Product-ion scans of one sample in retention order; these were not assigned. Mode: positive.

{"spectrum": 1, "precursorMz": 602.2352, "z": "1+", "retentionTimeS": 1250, "mz_array": [56.0482,58.9918,76.0201,84.0418,85.0452,86.0594,91.0581,105.0661,114.0530,122.0285,130.0445,136.0341,141.0420,144.0118,148.0603,153.0616,162.0226,163.8144,170.0282,179.0489,181.0559,187.0520,199.0732,223.0865,234.1406,261.1219,261.7576,274.1042,289.1158], "intensity_array": [0.05,0.20,0.59,0.18,0.20,1.00,0.05,0.54,0.21,0.16,0.61,0.23,0.05,0.06,0.08,0.06,0.17,0.06,0.12,0.25,0.45,0.08,0.19,0.17,0.05,0.12,0.09,0.06,0.11]}

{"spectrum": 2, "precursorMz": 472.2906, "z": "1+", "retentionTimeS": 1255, "mz_array": [79.0501,81.0717,84.0820,101.0198,115.0349,123.1120,159.0667,201.1151,216.1251,217.1225,258.1545], "intensity_array": [0.10,0.07,0.35,0.58,0.14,0.32,1.00,0.32,0.73,0.15,0.17]}

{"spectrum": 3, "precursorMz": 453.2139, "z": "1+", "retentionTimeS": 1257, "mz_array": [86.0608,113.0632,189.0643,265.0501], "intensity_array": [1.00,0.14,0.32,0.29]}

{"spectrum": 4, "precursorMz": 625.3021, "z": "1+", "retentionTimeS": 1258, "mz_array": [103.0512,120.0799,149.0606,166.0838,167.1118], "intensity_array": [0.07,1.00,0.16,0.44,0.04]}

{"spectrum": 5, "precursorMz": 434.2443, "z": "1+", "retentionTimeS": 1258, "mz_array": [79.0533,105.0700,122.0936,148.0766,269.1615], "intensity_array": [0.05,1.00,0.42,0.12,0.21]}

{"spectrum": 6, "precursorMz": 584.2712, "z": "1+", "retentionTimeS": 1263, "mz_array": [68.0494,69.0555,86.0598,113.0704,114.0539], "intensity_array": [0.10,0.05,1.00,0.35,0.18]}

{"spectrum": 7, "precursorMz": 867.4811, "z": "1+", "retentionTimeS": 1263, "mz_array": [105.0681,122.0970,148.0791,252.1382,269.1605], "intensity_array": [1.00,0.47,0.11,0.09,0.65]}

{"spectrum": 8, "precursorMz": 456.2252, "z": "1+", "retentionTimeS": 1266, "mz_array": [83.0856,85.0642,140.9973,221.1250,248.0995,291.1455,456.2289], "intensity_array": [0.05,0.36,0.10,0.11,0.34,1.00,0.83]}

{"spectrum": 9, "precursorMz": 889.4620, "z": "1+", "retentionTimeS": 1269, "mz_array": [236.7814,291.1487,309.1599,335.1339,453.3928,456.2279,456.7435,457.2564,596.1052], "intensity_array": [0.06,0.54,0.13,0.12,0.04,1.00,0.04,0.05,0.05]}

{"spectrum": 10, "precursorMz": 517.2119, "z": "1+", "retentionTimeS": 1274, "mz_array": [56.0460,88.0236,105.0654,114.0365,122.0177,122.0944,123.0840,134.0265,160.0406,177.0699,223.0722,232.0189,249.0584], "intensity_array": [0.35,0.23,0.34,0.30,0.15,0.58,0.04,1.00,0.19,0.27,0.31,0.39,0.04]}

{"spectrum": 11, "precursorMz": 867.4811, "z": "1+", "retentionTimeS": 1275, "mz_array": [105.0694,122.0969,123.0992,148.0675,269.1649], "intensity_array": [1.00,0.86,0.04,0.04,0.58]}

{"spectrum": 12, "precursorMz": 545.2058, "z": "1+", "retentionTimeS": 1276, "mz_array": [72.0805,76.0199,84.0474,105.0692,122.0241,122.0905,129.0992,130.0468,142.0301,166.0992,187.1754,188.0335,201.1088,223.1006,252.0627,254.0750,269.0919,386.1137,454.8897,455.0332], "intensity_array": [0.10,0.10,0.16,0.38,1.00,0.18,0.08,0.12,0.66,0.13,0.07,0.50,0.07,0.19,0.14,0.06,0.16,0.08,0.93,0.05]}

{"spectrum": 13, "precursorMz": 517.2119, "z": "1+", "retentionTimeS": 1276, "mz_array": [102.0559,105.0666,122.0908,134.0268,136.0366,160.0414,223.0757,235.1013,237.0756,249.1159], "intensity_array": [0.19,0.10,0.19,1.00,0.10,0.06,0.08,0.15,0.13,0.15]}

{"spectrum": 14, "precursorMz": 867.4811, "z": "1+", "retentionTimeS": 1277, "mz_array": [105.0702,122.0956,269.1621,299.1038], "intensity_array": [1.00,0.81,0.53,0.04]}

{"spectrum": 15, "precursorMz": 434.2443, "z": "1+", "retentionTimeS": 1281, "mz_array": [105.0688,122.0962,130.0624,148.0797,252.1381,269.1650], "intensity_array": [1.00,0.12,0.04,0.14,0.06,0.06]}

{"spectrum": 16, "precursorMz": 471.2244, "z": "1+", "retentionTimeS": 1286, "mz_array": [68.0484,69.0560,70.0627,85.0785,96.0440,105.0691,107.0485,113.0703,114.0534,116.0683,122.0953,125.0576,131.0825,177.0872], "intensity_array": [0.35,0.05,0.13,0.05,0.10,0.22,0.18,1.00,0.34,0.14,0.16,0.10,0.72,0.17]}

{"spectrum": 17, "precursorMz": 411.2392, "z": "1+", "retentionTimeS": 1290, "mz_array": [74.0593,82.0628,86.0563,88.0676,100.0748,105.0721,117.0960,122.1052,143.0804], "intensity_array": [1.00,0.54,0.78,0.07,0.39,0.31,0.63,0.24,0.29]}

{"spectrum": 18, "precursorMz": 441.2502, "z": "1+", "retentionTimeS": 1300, "mz_array": [84.0785,105.0687,122.0959,128.0671,147.1061,173.0854,218.1401], "intensity_array": [0.70,1.00,0.15,0.35,0.26,0.07,0.07]}

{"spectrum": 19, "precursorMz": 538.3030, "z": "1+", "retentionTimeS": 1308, "mz_array": [84.0807,127.0797,173.1014,231.1456], "intensity_array": [1.00,0.09,0.12,0.19]}

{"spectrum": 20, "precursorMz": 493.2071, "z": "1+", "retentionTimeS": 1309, "mz_array": [141.0805,153.0567,182.0313,199.0694,225.0448,225.8497], "intensity_array": [0.18,0.34,0.11,0.37,1.00,0.06]}

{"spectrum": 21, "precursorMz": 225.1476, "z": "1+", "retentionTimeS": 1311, "mz_array": [109.0686,180.6342,225.1456], "intensity_array": [0.21,0.06,1.00]}

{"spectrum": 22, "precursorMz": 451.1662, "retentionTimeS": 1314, "mz_array": [83.0500,89.0578,98.1017,172.1028,175.1193,313.1216,314.0910,321.0262,331.1192,331.7919,356.7678,377.0801,388.6575,415.2203], "intensity_array": [0.24,1.00,0.15,0.51,0.06,0.45,0.13,0.06,0.30,0.07,0.13,0.14,0.07,0.26]}

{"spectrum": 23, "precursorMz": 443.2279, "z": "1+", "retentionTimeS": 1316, "mz_array": [68.0514,105.0661,113.0665,114.0530,157.0591], "intensity_array": [0.81,0.30,0.20,1.00,0.28]}

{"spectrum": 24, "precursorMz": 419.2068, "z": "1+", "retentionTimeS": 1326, "mz_array": [69.0715,120.0303,175.0374,213.0859,217.0810,231.0650,261.0711,275.0979,287.0927,287.1406,315.1249,317.0964], "intensity_array": [0.07,0.09,0.19,0.06,0.23,0.21,0.41,1.00,0.21,0.07,0.33,0.11]}

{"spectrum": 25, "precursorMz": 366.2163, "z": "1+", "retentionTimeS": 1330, "mz_array": [70.0640,160.9261,160.9613,191.1135,219.8844], "intensity_array": [1.00,0.20,0.05,0.43,0.05]}

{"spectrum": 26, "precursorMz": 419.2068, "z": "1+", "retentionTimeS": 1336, "mz_array": [105.0691,153.1228,187.0789,199.0377,205.0458,219.0656,231.0654,233.0842,247.0865,261.0776,265.1498,271.7342,275.0900,294.2336,300.1094,301.0954,315.1221,327.1269,401.2074], "intensity_array": [0.19,0.23,0.15,0.38,0.16,0.24,0.31,0.37,0.47,0.15,0.16,0.04,1.00,0.06,0.13,0.29,0.37,0.40,0.22]}

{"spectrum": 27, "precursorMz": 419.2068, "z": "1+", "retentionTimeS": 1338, "mz_array": [71.0457,229.0914,231.0613,232.0644,245.0793,246.0345,247.1005,261.0772,261.8780,275.0829,297.1094,301.0596,303.1407,344.9063], "intensity_array": [0.20,0.05,0.04,0.31,0.20,0.06,1.00,0.51,0.05,0.13,0.22,0.06,0.17,0.06]}

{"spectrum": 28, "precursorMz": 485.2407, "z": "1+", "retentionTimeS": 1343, "mz_array": [68.0480,70.0605,86.0605,89.0528,105.0658,105.8721,113.0653,114.0531,116.0739,123.1110,125.0749,127.1276,129.0714,131.0757,149.0961,155.0793,185.1152,191.1039], "intensity_array": [1.00,0.25,0.15,0.38,0.20,0.05,0.71,0.52,0.11,0.19,0.45,0.18,0.34,0.19,0.41,0.06,0.16,0.52]}

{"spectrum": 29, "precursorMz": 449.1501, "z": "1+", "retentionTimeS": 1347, "mz_array": [57.0688,65.0377,147.1123,159.1131,159.1433,227.0365,260.9909,337.0311,337.9723,393.0779], "intensity_array": [0.57,0.47,0.37,0.34,0.14,0.22,0.29,1.00,0.07,0.33]}

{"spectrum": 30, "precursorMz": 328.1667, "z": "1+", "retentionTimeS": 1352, "mz_array": [69.0672,95.0955,105.0712,105.9584,120.0809,130.0641,143.0945,148.0741,150.0487,181.0956,286.1213], "intensity_array": [0.15,0.05,1.00,0.04,0.32,0.19,0.14,0.31,0.05,0.80,0.05]}

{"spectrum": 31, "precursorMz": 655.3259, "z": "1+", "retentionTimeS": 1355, "mz_array": [104.0619,105.0679,181.1022,202.9478,551.3713], "intensity_array": [0.73,0.53,1.00,0.07,0.04]}

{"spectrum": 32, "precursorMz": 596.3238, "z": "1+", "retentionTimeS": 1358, "mz_array": [105.0681,121.0936,122.0949,148.0754,269.1643], "intensity_array": [1.00,0.06,0.30,0.08,0.44]}

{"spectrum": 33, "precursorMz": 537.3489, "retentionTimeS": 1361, "mz_array": [105.0698,122.0965,269.1640], "intensity_array": [1.00,0.36,0.24]}

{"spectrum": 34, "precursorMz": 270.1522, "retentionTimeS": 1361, "mz_array": [105.0696,106.0732,122.0968,123.0993], "intensity_array": [1.00,0.45,0.11,0.06]}

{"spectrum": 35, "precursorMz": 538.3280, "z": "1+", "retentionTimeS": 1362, "mz_array": [105.0695,106.0732,122.0952,123.0997,269.1643,270.1678], "intensity_array": [1.00,0.09,0.32,0.06,0.19,0.07]}

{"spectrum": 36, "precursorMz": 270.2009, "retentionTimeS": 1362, "mz_array": [105.0698,106.0736,122.0960,123.0988], "intensity_array": [1.00,0.43,0.10,0.12]}

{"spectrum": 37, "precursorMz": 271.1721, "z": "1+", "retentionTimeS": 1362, "mz_array": [105.0696,106.0727,107.0775,122.0957,124.1013], "intensity_array": [1.00,0.77,0.31,0.13,0.06]}

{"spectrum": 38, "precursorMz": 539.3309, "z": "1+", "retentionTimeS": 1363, "mz_array": [105.0697,106.0710,107.0771,122.0952,123.0958,124.1026,269.1664,270.1670,271.1662], "intensity_array": [1.00,0.34,0.04,0.40,0.11,0.06,0.06,0.15,0.05]}

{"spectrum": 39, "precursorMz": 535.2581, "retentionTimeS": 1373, "mz_array": [105.0699,120.0790,122.0951,269.1612], "intensity_array": [1.00,0.08,0.18,0.23]}

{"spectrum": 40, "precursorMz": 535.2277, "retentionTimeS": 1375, "mz_array": [105.0685,120.0793,122.0962,224.1487,269.1628], "intensity_array": [1.00,0.19,0.38,0.12,0.10]}

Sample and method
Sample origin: Streptomyces sp.
Acquired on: 6530A Q-TOF LC/MS
Study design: Extracts of environmental Streptomyces and Nocardia actinobacterial isolates from Mexico were profiled by LC-MS/MS for natural products discovery. The design is a survey of isolates without treatment groups.
Latitude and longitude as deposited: 18.06 N, 89.48 W
Strain: KL118A
Study: Mexican Actinobacterial Isolates
Tags: Streptomyces, Nocardia, Natural products
